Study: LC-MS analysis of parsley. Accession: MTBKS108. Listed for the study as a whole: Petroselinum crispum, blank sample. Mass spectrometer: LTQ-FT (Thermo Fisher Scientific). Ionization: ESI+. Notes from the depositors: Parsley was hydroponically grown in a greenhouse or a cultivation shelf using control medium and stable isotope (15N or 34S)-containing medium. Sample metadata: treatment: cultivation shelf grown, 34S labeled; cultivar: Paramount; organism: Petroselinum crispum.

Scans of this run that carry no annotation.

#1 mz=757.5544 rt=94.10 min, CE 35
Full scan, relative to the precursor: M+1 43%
mz <- c(248.9098, 281.1857, 326.9836, 341.1047, 368.1536, 415.2246, 428.7274, 435.0009, 479.5798, 497.4199, 501.5187, 502.8466, 561.6321, 570.9797, 586.7511, 596.5042, 599.4442, 615.1893, 680.5009, 684.4062, 697.6288, 711.7952, 721.1649, 722.3094, 739.7764, 740.6044, 741.6931, 749.9194)
intensity <- c(76, 1000, 40, 190, 40, 114, 44, 62, 70, 234, 268, 394, 51, 71, 48, 66, 66, 48, 59, 41, 51, 80, 55, 106, 48, 121, 95, 51)

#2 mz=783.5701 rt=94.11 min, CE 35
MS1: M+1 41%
mz <- c(370.2893, 503.5597, 520.3352, 523.5220, 531.6285, 571.5800, 614.6501, 650.9664, 662.0345, 667.4200, 699.0320, 723.1089, 725.1597, 735.4077, 737.7332, 739.0593, 740.1071, 741.3085, 765.5891)
intensity <- c(425, 775, 308, 697, 462, 580, 542, 890, 580, 425, 580, 817, 1000, 620, 772, 510, 583, 425, 347)

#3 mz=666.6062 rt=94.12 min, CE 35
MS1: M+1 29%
mz <- c(312.0414, 313.2902, 335.0658, 363.2070, 388.1684, 411.1191, 416.2128, 441.1639, 449.3661, 481.4646, 514.5273, 520.2061, 554.3062, 555.5489, 576.5418, 600.7944, 606.4398, 612.4210, 618.4673, 631.7211, 635.5543, 649.4271)
intensity <- c(100, 133, 102, 125, 134, 100, 108, 83, 58, 100, 92, 108, 83, 134, 151, 117, 83, 92, 91, 125, 100, 1000)

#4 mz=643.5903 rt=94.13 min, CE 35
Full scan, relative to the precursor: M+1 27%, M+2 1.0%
mz <- c(215.0299, 224.9846, 307.3436, 360.1063, 407.8771, 428.9155, 443.6935, 502.8867, 521.5748, 528.1989, 537.3536, 539.2301, 546.6752, 554.3288, 564.1157, 571.5023, 577.8571, 580.2360, 584.5388, 587.1786, 588.7155, 590.6280, 597.3377, 599.2807, 600.6783, 621.4050, 626.4935, 627.4440)
intensity <- c(77, 66, 73, 66, 116, 55, 72, 242, 66, 61, 55, 89, 55, 83, 66, 66, 66, 83, 83, 55, 105, 60, 94, 61, 66, 130, 1000, 426)

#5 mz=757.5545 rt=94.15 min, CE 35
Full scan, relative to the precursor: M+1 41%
mz <- c(223.1778, 265.0584, 281.0753, 302.9353, 341.0715, 358.3112, 387.7960, 429.1913, 473.5603, 479.3710, 494.9473, 497.4004, 498.3210, 501.4105, 503.1160, 594.5782, 617.0715, 644.3736, 665.6420, 684.1176, 686.2109, 700.2565, 712.4916, 713.7158, 715.3726, 725.3824, 739.4509, 741.7509)
intensity <- c(41, 92, 1000, 51, 55, 48, 48, 383, 82, 44, 82, 276, 41, 164, 344, 72, 46, 51, 86, 41, 82, 51, 41, 54, 48, 61, 44, 41)

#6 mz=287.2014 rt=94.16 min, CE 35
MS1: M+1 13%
mz <- c(128.9471, 136.9976, 143.0645, 145.1050, 157.0618, 159.0502, 161.0961, 171.0064, 173.1112, 175.1349, 177.0871, 185.1517, 187.1171, 189.1505, 199.1788, 201.1884, 203.0623, 215.1056, 217.1420, 227.1276, 231.1852, 241.2284, 243.2069, 244.2215, 245.1865, 257.1958, 259.2535, 269.1849)
intensity <- c(75, 344, 92, 68, 121, 77, 92, 180, 77, 84, 107, 187, 73, 95, 149, 116, 524, 96, 229, 1000, 101, 112, 259, 177, 987, 86, 296, 792)

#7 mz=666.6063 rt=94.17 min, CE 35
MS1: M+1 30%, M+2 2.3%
mz <- c(224.8878, 235.2584, 249.1618, 299.3036, 369.1716, 373.4391, 390.4291, 439.1075, 464.7145, 469.4952, 495.4166, 503.0215, 519.4014, 521.2100, 553.5155, 578.6703, 587.6691, 608.3511, 619.5484, 633.1971, 634.2072, 639.2253, 649.3952, 650.0217, 651.7267, 657.9055)
intensity <- c(41, 138, 84, 89, 110, 62, 96, 89, 61, 89, 124, 69, 92, 151, 55, 89, 55, 68, 184, 75, 68, 110, 1000, 33, 103, 159)

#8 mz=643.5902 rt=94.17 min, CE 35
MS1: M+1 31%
mz <- c(202.8455, 209.0364, 303.2819, 369.9821, 372.9758, 401.2336, 435.6697, 447.4290, 493.4116, 503.5146, 523.5164, 553.6899, 555.3524, 602.0288, 609.4400, 613.0968, 622.7082, 626.4135, 627.1905)
intensity <- c(62, 68, 93, 76, 76, 68, 210, 168, 70, 87, 80, 111, 55, 87, 68, 74, 74, 1000, 227)

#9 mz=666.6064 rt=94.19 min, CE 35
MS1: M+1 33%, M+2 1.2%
mz <- c(230.9994, 250.0925, 260.7966, 311.9855, 381.3651, 388.2302, 404.1219, 417.7682, 483.2487, 485.2708, 505.6796, 569.4799, 577.6956, 603.4211, 610.8359, 613.2369, 620.3708, 630.3638, 644.8168, 648.3456, 649.1196, 652.0413)
intensity <- c(141, 141, 141, 241, 141, 184, 127, 141, 141, 113, 471, 204, 453, 156, 242, 175, 312, 453, 203, 1000, 254, 141)

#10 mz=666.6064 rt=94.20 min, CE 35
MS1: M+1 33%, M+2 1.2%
mz <- c(313.3849, 331.8663, 339.3199, 360.3515, 415.2802, 417.6663, 450.1627, 476.1910, 479.8839, 485.5468, 491.8371, 569.5379, 570.4844, 607.4658, 618.5466, 621.8478, 629.8946, 632.4366, 644.4801, 649.2226, 650.1812)
intensity <- c(115, 95, 116, 203, 127, 127, 106, 341, 233, 201, 212, 84, 286, 126, 147, 106, 264, 169, 203, 1000, 941)

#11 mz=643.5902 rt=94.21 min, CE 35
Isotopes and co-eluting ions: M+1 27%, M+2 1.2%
mz <- c(241.8327, 283.0736, 287.0635, 372.2367, 415.4579, 434.0793, 490.3803, 493.3885, 497.5811, 498.5822, 515.5363, 537.8698, 542.3510, 577.4167, 595.2325, 599.8115, 602.7299, 609.3920, 626.5306, 627.1832, 636.0632)
intensity <- c(213, 138, 117, 106, 223, 95, 159, 170, 127, 181, 244, 95, 138, 117, 222, 127, 129, 445, 1000, 440, 287)

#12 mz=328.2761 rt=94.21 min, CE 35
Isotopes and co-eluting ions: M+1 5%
mz <- c(97.0206, 108.9618, 110.9802, 117.0122, 128.8816, 129.9543, 130.9588, 140.9294, 142.9903, 143.9914, 151.1454, 155.1506, 169.1280, 183.1123, 199.1825, 214.1635, 227.1717, 228.2408, 249.2765, 250.2065, 267.7222, 281.7213, 284.2788, 286.2172, 291.2930, 300.3478, 309.2533, 310.3109)
intensity <- c(32, 29, 25, 20, 62, 35, 19, 26, 36, 29, 16, 36, 28, 21, 25, 44, 35, 63, 74, 93, 35, 55, 17, 71, 34, 23, 421, 1000)

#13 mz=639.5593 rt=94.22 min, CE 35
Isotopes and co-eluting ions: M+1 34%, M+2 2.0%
mz <- c(186.9018, 205.0106, 228.8995, 311.2057, 369.1453, 374.3298, 387.3778, 389.3875, 397.3162, 405.1024, 406.8475, 415.3389, 462.2235, 487.3570, 496.2020, 521.7203, 554.4586, 565.5891, 572.1813, 575.5964, 581.3311, 593.6774, 596.4736, 607.8792, 611.7230, 614.2464, 617.4605, 621.4656)
intensity <- c(36, 67, 36, 35, 59, 36, 171, 812, 59, 36, 241, 31, 31, 31, 55, 33, 35, 50, 40, 28, 38, 45, 33, 33, 333, 43, 31, 1000)

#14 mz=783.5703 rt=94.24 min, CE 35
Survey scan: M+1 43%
mz <- c(424.2888, 470.4473, 503.2853, 507.5080, 517.3915, 521.3895, 536.7574, 556.0897, 579.0744, 593.4726, 624.6570, 637.1100, 643.0861, 651.3315, 663.9186, 677.3957, 685.2357, 695.2961, 709.6411, 713.7559, 721.2983, 736.8447, 742.0165, 750.8511, 751.8504, 764.6652, 765.8010, 766.8932)
intensity <- c(285, 244, 508, 306, 569, 306, 224, 245, 326, 285, 285, 285, 329, 224, 287, 265, 224, 284, 551, 368, 346, 245, 305, 288, 225, 937, 1000, 492)

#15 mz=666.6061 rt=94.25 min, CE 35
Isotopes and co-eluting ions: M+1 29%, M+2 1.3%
mz <- c(247.1254, 252.2767, 279.3285, 292.3383, 457.9009, 493.3729, 519.3148, 525.2633, 535.2578, 554.0564, 595.5518, 599.1778, 600.6974, 608.7198, 612.2690, 636.3431, 648.7007, 657.5405)
intensity <- c(237, 163, 292, 273, 295, 365, 133, 237, 200, 472, 310, 402, 219, 347, 164, 237, 1000, 200)

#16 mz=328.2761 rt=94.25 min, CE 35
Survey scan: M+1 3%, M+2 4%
mz <- c(94.9262, 96.9951, 110.9958, 122.9950, 128.9964, 129.9934, 130.9090, 143.0558, 144.0887, 155.1028, 157.1369, 184.1475, 184.9552, 200.2574, 213.0723, 214.2538, 227.2011, 228.0864, 229.1328, 268.3231, 281.2311, 282.2949, 286.2973, 291.2856, 292.3395, 300.2802, 309.2456, 310.2319)
intensity <- c(33, 28, 30, 18, 53, 24, 16, 57, 29, 52, 17, 16, 17, 22, 51, 48, 52, 44, 15, 374, 20, 56, 36, 25, 30, 17, 536, 1000)

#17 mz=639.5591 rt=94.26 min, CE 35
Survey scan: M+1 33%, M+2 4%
mz <- c(204.9458, 216.0312, 225.1602, 323.3274, 369.2328, 371.2723, 387.1929, 389.2729, 406.6987, 407.3741, 409.0689, 421.2664, 435.4936, 482.7382, 504.4939, 547.4343, 552.3882, 553.0235, 563.4831, 576.5170, 598.5591, 603.5361, 605.7606, 607.7123, 608.3539, 611.5464, 621.5838, 622.6252)
intensity <- c(35, 27, 27, 50, 31, 178, 213, 568, 381, 33, 27, 46, 33, 40, 33, 75, 25, 56, 31, 42, 66, 71, 31, 75, 29, 131, 1000, 29)

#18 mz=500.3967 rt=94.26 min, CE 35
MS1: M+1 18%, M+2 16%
mz <- c(236.1269, 482.5125)
intensity <- c(108, 1000)

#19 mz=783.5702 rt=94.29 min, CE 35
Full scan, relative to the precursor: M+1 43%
mz <- c(370.9679, 393.1741, 448.4247, 491.3578, 498.9094, 501.6589, 502.3284, 505.4460, 508.2266, 510.0104, 519.5040, 561.2319, 571.4498, 576.4842, 596.2392, 623.3286, 642.4818, 673.1694, 734.4972, 739.6578, 740.4678, 747.3832, 751.5152, 754.9848, 765.1745, 765.8266, 766.5909, 768.0247)
intensity <- c(259, 218, 245, 177, 177, 273, 150, 530, 150, 164, 205, 193, 245, 264, 195, 164, 246, 369, 300, 164, 313, 272, 262, 326, 1000, 850, 232, 163)

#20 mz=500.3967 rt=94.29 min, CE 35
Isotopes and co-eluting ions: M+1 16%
mz <- c(236.1835, 482.4639)
intensity <- c(80, 1000)

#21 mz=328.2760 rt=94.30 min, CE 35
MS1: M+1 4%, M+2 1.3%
mz <- c(94.9154, 97.0837, 108.9965, 110.8925, 129.0463, 142.9378, 144.0071, 155.0398, 156.9807, 168.9671, 184.1085, 213.0170, 214.1661, 227.1301, 228.0773, 230.1987, 240.2341, 241.0925, 249.2010, 250.2463, 268.3158, 281.1818, 286.2767, 291.3065, 292.2795, 297.3293, 309.2584, 310.2144)
intensity <- c(18, 15, 15, 23, 40, 38, 19, 37, 18, 14, 16, 32, 49, 34, 19, 18, 13, 12, 47, 65, 259, 13, 44, 40, 30, 12, 343, 1000)

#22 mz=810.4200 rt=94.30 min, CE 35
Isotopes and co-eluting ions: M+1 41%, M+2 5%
mz <- c(430.1764, 498.6008, 500.4248, 501.4905, 536.4911, 540.6402, 558.4283, 562.6053, 566.5555, 568.5024, 610.6149, 612.4730, 627.7802, 630.0213, 630.6354, 648.4090, 654.6157, 671.5953, 689.3543, 694.2624, 717.5432, 735.4366, 748.5859, 753.7875, 764.8129, 774.4995, 778.6475, 792.4902)
intensity <- c(94, 64, 173, 138, 73, 97, 305, 141, 150, 108, 71, 531, 90, 125, 217, 163, 110, 140, 165, 89, 267, 266, 218, 88, 64, 75, 98, 1000)

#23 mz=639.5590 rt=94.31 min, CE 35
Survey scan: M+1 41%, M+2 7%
mz <- c(204.9503, 218.9780, 233.0935, 303.2379, 346.0530, 359.2452, 369.3621, 371.4275, 387.0062, 389.3453, 398.3221, 406.9626, 411.3568, 431.3837, 471.2014, 497.1615, 509.4078, 525.5262, 544.4159, 570.8387, 578.5256, 593.1862, 600.9136, 603.5280, 611.6237, 621.4126, 622.3569, 630.2158)
intensity <- c(28, 21, 30, 47, 54, 28, 169, 90, 130, 431, 21, 295, 23, 33, 19, 23, 36, 23, 19, 24, 30, 28, 26, 54, 64, 1000, 42, 21)

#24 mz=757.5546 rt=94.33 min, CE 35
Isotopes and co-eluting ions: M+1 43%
mz <- c(323.3929, 329.9478, 351.3760, 375.4318, 430.4525, 476.7941, 479.2626, 484.3845, 497.3713, 501.3990, 506.8936, 511.5604, 563.6533, 565.0534, 572.4863, 573.4609, 584.4850, 588.5008, 609.4335, 627.5006, 651.6199, 697.5245, 715.2362, 721.3453, 726.2283, 738.4543, 739.5961, 740.9512)
intensity <- c(125, 125, 164, 146, 125, 144, 174, 164, 763, 1000, 164, 232, 145, 127, 165, 125, 138, 222, 145, 106, 145, 436, 136, 125, 106, 345, 482, 154)

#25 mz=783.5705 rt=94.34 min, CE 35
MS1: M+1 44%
mz <- c(322.9210, 417.2181, 439.3931, 448.3902, 479.5116, 492.4382, 503.5946, 504.9737, 519.4587, 521.4060, 523.7231, 543.4060, 565.1584, 567.7869, 596.7296, 600.5639, 611.6155, 637.1993, 672.9878, 722.4329, 732.9282, 738.0254, 747.4384, 748.2076, 753.4395, 763.5538, 764.4547, 765.3340)
intensity <- c(224, 173, 189, 241, 208, 261, 242, 224, 224, 276, 549, 311, 224, 241, 171, 240, 311, 224, 224, 294, 460, 224, 589, 188, 310, 293, 876, 1000)

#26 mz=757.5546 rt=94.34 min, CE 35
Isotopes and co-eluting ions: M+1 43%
mz <- c(265.0114, 281.0375, 282.2238, 308.2254, 313.3692, 341.0688, 342.1216, 344.9889, 417.3374, 429.2400, 478.3185, 498.5240, 499.3005, 502.7477, 503.5695, 537.4592, 545.6838, 587.0683, 597.3524, 620.8236, 630.9398, 643.8242, 660.4697, 674.2057, 712.6807, 723.7667, 728.0250, 741.4069)
intensity <- c(182, 822, 942, 147, 169, 169, 169, 157, 192, 180, 337, 236, 168, 773, 336, 146, 158, 258, 192, 236, 169, 281, 169, 214, 285, 169, 180, 1000)

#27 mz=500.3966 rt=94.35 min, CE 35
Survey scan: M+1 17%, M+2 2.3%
mz <- c(236.2580, 482.4649)
intensity <- c(78, 1000)

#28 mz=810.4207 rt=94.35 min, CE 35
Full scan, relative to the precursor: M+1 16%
mz <- c(376.2386, 414.3774, 500.5053, 501.5780, 514.5394, 530.6580, 550.3525, 558.4952, 566.5268, 584.4285, 586.5004, 602.7428, 612.5284, 622.6043, 630.4692, 648.6712, 671.1858, 689.5400, 707.1710, 717.4473, 735.4167, 746.6244, 748.4261, 774.4914, 778.0173, 778.6625, 791.3719, 792.5089)
intensity <- c(84, 78, 324, 237, 98, 86, 84, 333, 164, 91, 141, 105, 600, 70, 251, 133, 76, 307, 83, 214, 285, 117, 245, 157, 78, 200, 75, 1000)

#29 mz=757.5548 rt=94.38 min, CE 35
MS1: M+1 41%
mz <- c(373.4041, 389.0121, 419.1266, 472.5421, 477.3101, 494.3948, 497.4139, 501.5781, 502.2834, 556.3257, 557.4697, 561.0832, 571.7913, 574.3112, 616.0114, 625.1912, 633.0916, 646.0042, 649.1440, 650.5909, 691.5539, 696.5960, 698.6468, 711.5474, 712.9294, 721.3564, 739.2415, 740.3429)
intensity <- c(151, 137, 150, 164, 151, 151, 1000, 316, 206, 261, 178, 309, 178, 192, 275, 262, 207, 193, 234, 166, 206, 180, 206, 206, 372, 615, 591, 234)

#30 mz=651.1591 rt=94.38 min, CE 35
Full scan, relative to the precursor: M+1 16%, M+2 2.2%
mz <- c(184.8946, 271.0679, 327.0675, 403.2475, 433.2018, 474.9854, 519.1085, 565.1967, 607.3726, 632.7033, 633.6885)
intensity <- c(14, 1000, 12, 31, 52, 25, 562, 60, 20, 48, 10)
